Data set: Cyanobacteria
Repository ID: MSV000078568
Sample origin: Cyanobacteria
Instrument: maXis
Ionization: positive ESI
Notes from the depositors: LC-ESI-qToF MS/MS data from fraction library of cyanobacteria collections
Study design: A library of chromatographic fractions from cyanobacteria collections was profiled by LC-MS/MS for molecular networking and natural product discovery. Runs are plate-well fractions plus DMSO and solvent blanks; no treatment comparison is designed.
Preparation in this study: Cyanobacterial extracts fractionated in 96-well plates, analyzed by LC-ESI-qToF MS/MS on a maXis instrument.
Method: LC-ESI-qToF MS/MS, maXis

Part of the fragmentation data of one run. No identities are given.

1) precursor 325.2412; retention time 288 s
[134.952:40]
[168.106:39]
[191.182:42]
[194.160:57]
[201.159:51]
[259.105:43]
[261.230:55]
[262.218:47]
[282.041:40]
[285.231:37]
[285.275:100]
[294.807:36]
[323.162:43]
[323.201:42]

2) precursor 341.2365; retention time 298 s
[131.069:59]
[133.070:66]
[135.000:73]
[148.961:54]
[163.080:86]
[173.044:77]
[214.134:55]
[242.129:61]
[260.028:66]
[297.179:100]
[300.916:60]
[324.200:90]
[327.202:56]
[339.191:90]

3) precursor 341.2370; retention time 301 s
[151.148:66]
[186.134:47]
[218.163:59]
[261.133:53]
[275.153:64]
[276.008:49]
[298.880:45]
[301.154:61]
[306.872:51]
[311.037:69]
[312.003:51]
[318.923:52]
[325.179:58]
[339.172:100]

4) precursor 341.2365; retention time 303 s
[171.076:28]
[177.162:31]
[190.089:31]
[235.173:26]
[241.241:33]
[277.952:37]
[282.021:32]
[297.181:28]
[297.234:29]
[299.196:26]
[315.379:38]
[316.883:28]
[326.177:27]
[339.186:100]

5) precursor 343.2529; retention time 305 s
[92.005:10]
[129.992:10]
[160.138:13]
[229.185:11]
[263.127:13]
[275.090:12]
[282.061:11]
[297.093:12]
[297.220:11]
[325.209:16]
[328.236:12]
[340.674:13]
[341.209:100]
[341.302:10]

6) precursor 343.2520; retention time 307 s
[123.078:15]
[142.056:15]
[142.895:15]
[165.086:16]
[276.012:21]
[277.912:16]
[297.179:17]
[297.234:16]
[299.159:15]
[300.975:16]
[301.086:16]
[315.194:24]
[323.197:22]
[341.209:100]

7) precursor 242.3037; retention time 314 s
[107.966:71]
[145.106:75]
[146.979:73]
[171.120:98]
[180.979:100]
[181.133:93]
[201.080:75]
[208.110:91]
[213.102:71]
[222.158:93]
[223.170:96]
[227.183:80]
[233.072:71]
[239.086:77]

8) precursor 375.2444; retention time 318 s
[201.092:32]
[220.943:18]
[241.157:14]
[243.127:14]
[313.182:34]
[325.179:14]
[341.171:45]
[341.208:23]
[342.179:26]
[343.189:35]
[344.189:26]
[358.205:16]
[362.880:17]
[373.195:100]

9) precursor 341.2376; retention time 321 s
[163.011:10]
[177.048:9]
[199.115:9]
[242.127:17]
[243.132:11]
[281.149:21]
[291.988:10]
[304.367:10]
[311.202:9]
[320.189:10]
[323.197:100]
[323.284:9]
[324.198:40]
[330.981:9]

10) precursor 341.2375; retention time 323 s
[107.109:6]
[135.125:6]
[160.088:5]
[242.127:13]
[281.157:8]
[283.921:5]
[286.196:5]
[318.045:5]
[323.154:5]
[323.198:100]
[323.255:5]
[324.203:31]
[325.202:11]
[339.184:6]

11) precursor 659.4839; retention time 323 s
[132.987:5]
[229.112:6]
[230.122:8]
[242.128:7]
[297.188:6]
[323.194:39]
[324.205:13]
[325.189:6]
[341.209:100]
[342.209:30]
[343.225:11]
[357.152:5]
[357.177:5]
[500.754:5]

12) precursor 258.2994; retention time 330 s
[56.980:72]
[105.064:62]
[117.087:61]
[121.062:62]
[157.139:80]
[176.929:63]
[201.167:72]
[218.104:87]
[219.128:63]
[225.172:75]
[232.926:65]
[240.270:76]
[243.217:62]
[256.272:100]

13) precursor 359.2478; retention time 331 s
[150.064:18]
[189.087:17]
[200.872:15]
[227.140:22]
[228.165:15]
[271.167:100]
[272.172:29]
[273.183:16]
[288.924:34]
[292.928:17]
[341.207:27]
[342.206:16]
[357.148:18]
[357.187:26]

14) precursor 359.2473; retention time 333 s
[145.064:10]
[149.054:12]
[191.109:15]
[247.281:10]
[254.950:13]
[271.167:100]
[272.167:41]
[297.184:18]
[299.222:10]
[327.188:17]
[341.205:32]
[347.255:11]
[355.224:11]
[357.191:23]

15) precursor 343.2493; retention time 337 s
[145.100:12]
[173.016:14]
[175.072:11]
[257.157:12]
[283.174:15]
[305.243:11]
[309.183:17]
[311.201:12]
[325.213:41]
[326.241:12]
[330.235:13]
[341.110:13]
[341.175:13]
[341.209:100]

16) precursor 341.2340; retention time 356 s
[105.061:31]
[133.099:35]
[134.062:36]
[135.004:43]
[145.064:32]
[181.102:42]
[242.127:29]
[253.114:37]
[276.046:38]
[282.905:30]
[307.203:34]
[314.905:32]
[323.201:100]
[339.190:38]

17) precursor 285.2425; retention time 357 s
[95.085:65]
[121.098:69]
[133.102:50]
[133.124:45]
[135.117:50]
[147.114:65]
[149.131:48]
[173.132:76]
[183.115:71]
[187.150:50]
[225.164:52]
[243.173:77]
[267.210:100]
[268.209:47]

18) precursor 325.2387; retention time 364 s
[145.102:20]
[159.123:20]
[201.174:20]
[216.926:21]
[245.882:27]
[247.244:18]
[270.903:24]
[275.088:23]
[277.092:24]
[287.226:18]
[305.132:24]
[305.780:29]
[323.158:18]
[323.194:100]

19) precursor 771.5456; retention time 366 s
[158.968:72]
[247.203:56]
[283.970:56]
[362.928:100]
[407.232:68]
[430.923:94]
[437.188:55]
[439.154:56]
[474.242:62]
[681.479:74]
[704.906:60]
[708.265:62]
[767.530:61]
[768.524:75]

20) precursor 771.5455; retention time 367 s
[133.082:58]
[209.039:63]
[246.106:58]
[288.921:100]
[309.203:62]
[362.941:73]
[369.087:62]
[572.758:65]
[657.303:59]
[687.764:70]
[695.213:67]
[703.221:67]
[716.305:65]
[768.538:92]

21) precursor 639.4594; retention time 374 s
[46.900:61]
[226.949:100]
[227.883:59]
[287.141:88]
[301.136:90]
[315.292:66]
[325.213:91]
[331.192:66]
[331.939:65]
[341.163:72]
[341.198:77]
[585.431:67]
[590.371:60]
[636.457:98]

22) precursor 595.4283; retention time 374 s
[199.099:73]
[215.112:82]
[235.118:97]
[256.907:98]
[259.128:82]
[265.169:78]
[296.107:90]
[297.129:75]
[328.984:100]
[331.167:83]
[341.212:78]
[469.236:75]
[496.881:83]
[509.263:78]

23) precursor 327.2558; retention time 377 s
[129.987:10]
[132.992:11]
[138.142:9]
[163.108:9]
[201.046:11]
[256.174:11]
[266.145:9]
[268.122:9]
[268.272:12]
[285.273:17]
[286.306:14]
[307.085:9]
[325.174:9]
[325.214:100]

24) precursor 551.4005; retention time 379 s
[111.037:62]
[177.112:66]
[188.066:81]
[273.150:66]
[294.903:65]
[303.071:78]
[319.219:60]
[324.864:59]
[465.244:100]
[467.754:62]
[478.806:62]
[500.801:79]
[519.007:81]
[531.410:66]

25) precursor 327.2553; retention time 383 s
[109.100:7]
[207.101:5]
[222.974:6]
[237.219:5]
[238.843:6]
[266.203:7]
[267.100:6]
[285.277:12]
[286.308:6]
[289.217:6]
[309.191:7]
[311.192:9]
[325.172:7]
[325.213:100]

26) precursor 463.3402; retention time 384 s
[157.086:82]
[251.072:75]
[266.262:83]
[275.143:87]
[290.895:87]
[321.127:82]
[337.163:82]
[375.285:75]
[378.205:95]
[380.985:73]
[395.415:100]
[419.173:83]
[431.303:83]
[442.013:88]

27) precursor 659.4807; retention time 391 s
[131.049:8]
[189.095:8]
[275.167:7]
[302.947:8]
[309.185:12]
[331.218:7]
[339.202:10]
[339.259:8]
[341.208:100]
[342.212:27]
[343.218:31]
[343.256:20]
[357.196:7]
[359.218:12]

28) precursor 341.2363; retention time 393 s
[133.064:36]
[143.996:39]
[190.060:100]
[207.098:34]
[241.195:33]
[242.133:33]
[274.919:34]
[281.177:50]
[284.899:34]
[297.153:33]
[304.188:52]
[323.198:67]
[327.202:36]
[339.193:78]

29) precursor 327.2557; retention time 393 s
[195.121:40]
[219.232:35]
[229.122:40]
[256.996:37]
[267.260:43]
[276.254:50]
[279.232:56]
[284.295:37]
[285.282:40]
[286.305:36]
[287.063:56]
[287.314:51]
[292.221:38]
[325.216:100]

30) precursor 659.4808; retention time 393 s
[190.063:5]
[206.084:4]
[226.947:5]
[327.224:5]
[339.108:4]
[341.209:100]
[342.211:27]
[343.225:6]
[344.229:11]
[357.208:4]
[359.218:7]
[430.899:4]
[465.400:4]
[657.366:5]

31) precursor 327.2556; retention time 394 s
[135.001:17]
[140.959:20]
[270.313:18]
[273.911:16]
[285.273:17]
[286.306:11]
[287.312:19]
[288.241:15]
[304.205:21]
[307.257:17]
[325.212:100]

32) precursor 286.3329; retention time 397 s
[95.085:62]
[105.070:83]
[133.097:100]
[136.118:55]
[145.102:62]
[147.122:67]
[153.805:70]
[159.121:73]
[201.163:94]
[202.165:74]
[226.884:56]
[267.212:98]
[268.837:61]
[269.223:95]

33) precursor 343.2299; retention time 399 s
[157.072:9]
[159.116:11]
[199.065:8]
[245.122:10]
[265.163:10]
[292.184:8]
[315.221:11]
[324.221:21]
[324.726:13]
[333.226:100]
[333.727:55]
[334.226:23]
[334.724:10]
[341.210:12]

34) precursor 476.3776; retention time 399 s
[212.140:5]
[307.728:5]
[315.217:11]
[324.221:30]
[324.720:18]
[325.221:6]
[327.228:18]
[327.722:5]
[333.163:5]
[333.225:100]
[333.727:70]
[334.227:18]
[334.728:6]
[344.734:6]

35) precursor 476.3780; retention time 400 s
[274.185:5]
[315.216:14]
[315.719:7]
[324.221:26]
[324.723:7]
[326.219:7]
[327.227:21]
[332.223:6]
[333.226:100]
[333.729:43]
[334.228:25]
[335.223:7]
[473.343:8]
[474.353:5]

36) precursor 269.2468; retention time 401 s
[143.085:58]
[158.101:48]
[158.885:57]
[167.118:58]
[180.949:50]
[183.035:52]
[185.132:100]
[198.042:59]
[199.068:66]
[199.154:50]
[207.219:52]
[222.191:63]
[227.177:84]
[228.190:54]

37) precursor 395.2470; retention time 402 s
[114.880:7]
[158.076:9]
[257.093:7]
[288.235:7]
[325.224:9]
[327.227:100]
[328.236:19]
[329.232:16]
[332.205:7]
[333.227:9]
[375.217:7]
[376.208:9]
[393.211:15]
[393.259:7]

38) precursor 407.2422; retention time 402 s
[135.006:4]
[145.128:5]
[152.952:5]
[201.039:4]
[260.939:6]
[263.135:5]
[309.144:5]
[309.175:5]
[327.227:100]
[328.230:50]
[329.237:12]
[368.174:5]
[405.180:5]
[405.379:5]

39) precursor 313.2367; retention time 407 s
[140.914:69]
[159.983:58]
[171.001:61]
[183.064:76]
[226.953:60]
[236.161:71]
[248.912:82]
[252.984:60]
[274.112:65]
[281.001:100]
[281.144:76]
[311.120:56]
[311.168:69]
[311.264:81]

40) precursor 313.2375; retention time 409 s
[106.003:67]
[111.122:71]
[123.079:65]
[124.041:70]
[156.972:59]
[195.071:68]
[204.083:72]
[206.999:65]
[230.888:65]
[240.937:100]
[267.186:65]
[268.919:75]
[296.283:77]
[311.202:61]

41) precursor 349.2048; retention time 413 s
[86.014:64]
[134.999:65]
[192.782:67]
[221.853:71]
[226.776:76]
[293.171:61]
[300.915:62]
[309.207:55]
[312.215:53]
[315.197:71]
[329.208:58]
[331.237:65]
[347.155:64]
[347.214:100]

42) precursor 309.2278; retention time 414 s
[144.109:70]
[146.072:71]
[147.120:71]
[158.963:70]
[160.096:73]
[232.011:98]
[241.047:82]
[246.225:93]
[267.182:73]
[271.942:89]
[274.112:75]
[283.967:82]
[288.113:100]
[290.885:61]

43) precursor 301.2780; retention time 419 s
[119.086:31]
[135.086:25]
[161.131:41]
[185.132:25]
[205.160:44]
[213.164:39]
[243.212:50]
[244.213:32]
[246.182:24]
[259.204:82]
[260.215:48]
[269.220:100]
[270.225:44]
[271.110:25]

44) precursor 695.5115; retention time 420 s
[182.944:6]
[197.967:7]
[210.140:6]
[225.157:6]
[323.199:8]
[341.203:9]
[342.214:7]
[359.220:100]
[360.223:31]
[361.221:6]
[373.254:6]
[375.208:9]
[376.217:6]
[693.423:7]

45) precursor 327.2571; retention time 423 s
[119.086:11]
[125.059:12]
[126.062:12]
[146.147:13]
[157.013:13]
[225.162:14]
[267.271:25]
[285.279:20]
[286.306:19]
[287.985:11]
[306.045:12]
[307.900:12]
[325.213:100]
[325.314:14]

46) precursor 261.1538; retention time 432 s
[128.149:44]
[163.039:43]
[171.091:34]
[192.949:33]
[205.037:36]
[213.081:40]
[228.137:34]
[230.970:38]
[241.193:45]
[244.008:42]
[259.076:42]
[259.115:100]
[259.281:72]
[259.309:33]

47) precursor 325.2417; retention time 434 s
[201.129:74]
[201.161:80]
[209.106:72]
[231.131:76]
[239.857:80]
[267.265:87]
[280.911:91]
[284.296:85]
[285.183:74]
[285.277:72]
[298.909:85]
[303.280:76]
[314.354:100]
[323.146:87]

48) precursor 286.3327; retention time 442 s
[108.084:51]
[127.884:50]
[135.112:59]
[144.087:67]
[147.115:51]
[151.108:90]
[153.068:53]
[204.182:53]
[210.064:63]
[218.196:51]
[224.162:59]
[225.155:55]
[269.230:63]
[284.326:100]

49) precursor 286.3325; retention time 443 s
[124.913:37]
[131.088:70]
[151.109:100]
[159.124:42]
[175.145:42]
[187.168:35]
[191.148:42]
[197.133:37]
[199.149:39]
[238.939:38]
[243.094:42]
[244.187:41]
[267.221:39]
[284.328:46]

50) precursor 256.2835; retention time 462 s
[102.088:100]
[107.964:96]
[121.104:93]
[167.146:87]
[174.831:89]
[214.986:98]
[216.942:96]
[217.165:89]
[227.159:91]
[254.169:96]

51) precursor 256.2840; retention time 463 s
[102.092:70]
[116.105:84]
[140.916:82]
[143.111:78]
[158.180:76]
[185.115:82]
[194.207:100]
[195.137:92]
[195.916:80]
[213.009:76]
[213.922:100]
[226.907:74]
[236.934:90]
[238.843:86]

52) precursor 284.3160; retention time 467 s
[121.067:52]
[123.078:68]
[133.084:53]
[137.132:60]
[147.116:100]
[151.109:93]
[155.033:54]
[163.144:96]
[172.997:63]
[187.149:100]
[191.139:57]
[229.152:52]
[231.187:55]
[269.219:83]

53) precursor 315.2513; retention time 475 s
[232.978:46]
[240.096:37]
[270.122:32]
[273.140:32]
[275.126:36]
[283.969:41]
[294.803:33]
[295.149:37]
[313.207:100]
[313.287:41]

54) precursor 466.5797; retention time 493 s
[210.110:60]
[226.952:56]
[248.013:52]
[262.921:52]
[263.099:54]
[305.041:47]
[323.355:56]
[327.659:48]
[350.908:57]
[385.854:65]
[463.103:48]
[463.779:73]
[464.282:100]
[464.786:54]

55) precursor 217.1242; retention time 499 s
[88.931:96]
[144.076:69]
[163.134:80]
[172.117:85]
[199.113:100]
[215.086:80]
[215.121:71]
[215.255:78]

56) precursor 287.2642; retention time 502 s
[135.115:16]
[147.117:22]
[161.135:16]
[173.132:18]
[176.155:16]
[177.164:19]
[187.145:19]
[189.169:16]
[201.164:29]
[215.175:17]
[231.174:20]
[243.213:18]
[269.225:100]
[285.280:27]

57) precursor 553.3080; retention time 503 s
[129.990:21]
[153.095:21]
[261.111:20]
[346.901:22]
[364.933:21]
[367.069:21]
[390.197:23]
[414.865:24]
[419.182:25]
[424.809:21]
[467.133:23]
[484.844:22]
[511.138:23]
[551.354:100]

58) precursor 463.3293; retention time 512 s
[165.051:78]
[189.084:80]
[225.881:100]
[234.792:78]
[270.323:83]
[292.302:69]
[430.934:61]
[448.217:73]
[456.342:71]
[460.901:68]

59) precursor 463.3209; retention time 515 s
[119.090:98]
[167.035:67]
[183.999:78]
[259.150:76]
[327.933:72]
[329.246:72]
[379.106:76]
[389.223:70]
[413.250:70]
[415.202:85]
[429.098:67]
[460.781:80]
[461.228:80]
[461.287:100]

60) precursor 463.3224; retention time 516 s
[107.965:98]
[134.969:56]
[177.120:100]
[255.954:71]
[259.077:68]
[265.045:59]
[318.927:65]
[339.972:67]
[343.876:76]
[396.943:59]
[461.264:60]
